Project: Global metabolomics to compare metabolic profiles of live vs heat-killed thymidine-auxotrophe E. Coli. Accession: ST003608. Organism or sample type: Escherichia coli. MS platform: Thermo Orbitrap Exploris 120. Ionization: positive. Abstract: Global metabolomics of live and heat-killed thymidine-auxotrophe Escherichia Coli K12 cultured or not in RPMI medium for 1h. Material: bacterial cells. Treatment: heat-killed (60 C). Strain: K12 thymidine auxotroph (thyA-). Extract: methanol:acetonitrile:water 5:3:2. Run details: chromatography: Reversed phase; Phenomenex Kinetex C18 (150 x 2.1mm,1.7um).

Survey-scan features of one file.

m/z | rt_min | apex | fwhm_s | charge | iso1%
135.079 | 2.89 | 5.0e4 | 2 | - | -
235.167 | 2.89 | 4.9e4 | 7 | - | -
772.274 | 2.89 | 3.8e4 | 11 | 1 | 74
139.087 | 2.89 | 3.6e4 | 8 | - | -
687.477 | 2.90 | 7.5e4 | 11 | - | -
679.416 | 2.90 | 4.0e4 | 4 | - | -
769.589 | 2.90 | 3.9e4 | 6 | - | -
539.349 | 2.90 | 3.7e4 | 1 | - | -
434.244 | 2.90 | 3.6e4 | 10 | - | -
563.335 | 2.90 | 2.5e5 | 2 | 1 | 37
586.411 | 2.90 | 1.6e5 | 2 | 1 | 37
558.379 | 2.90 | 1.5e5 | 2 | 1 | 37
423.287 | 2.90 | 1.2e5 | 2 | 1 | 26
445.269 | 2.90 | 7.4e4 | 2 | - | -
158.986 | 2.90 | 5.1e4 | 21 | - | -
788.233 | 2.90 | 4.5e4 | 16 | - | -
713.584 | 2.90 | 4.4e4 | 14 | - | -
726.628 | 2.91 | 8.0e4 | 14 | - | -
372.717 | 2.91 | 6.7e4 | 8 | - | -
91.009 | 2.91 | 5.1e4 | 12 | - | -
812.415 | 2.91 | 4.9e4 | 15 | - | -
185.997 | 2.91 | 3.8e4 | 29 | - | -
140.991 | 2.91 | 3.5e4 | 8 | - | -
91.505 | 2.91 | 2.5e5 | 48 | - | -
175.098 | 2.91 | 1.5e5 | 2 | - | -
200.093 | 2.91 | 9.6e4 | 1 | - | -
206.104 | 2.91 | 4.8e4 | 7 | - | -
214.109 | 2.91 | 4.6e4 | 2 | - | -
267.123 | 2.91 | 3.8e4 | 2 | - | -
173.082 | 2.91 | 3.6e4 | 2 | - | -
354.337 | 2.92 | 7.7e4 | 2 | - | -
447.347 | 2.92 | 4.9e4 | 7 | - | -
100.063 | 2.92 | 3.8e4 | 2 | - | -
376.319 | 2.92 | 1.7e5 | 2 | - | -
578.382 | 2.92 | 5.2e4 | 4 | - | -
716.552 | 2.92 | 3.7e4 | 1 | - | -
145.954 | 2.92 | 6.1e4 | 32 | - | -
469.329 | 2.92 | 4.4e4 | 7 | - | -
692.513 | 2.93 | 3.7e5 | 15 | - | -
408.308 | 2.93 | 1.5e5 | 2 | 1 | 26
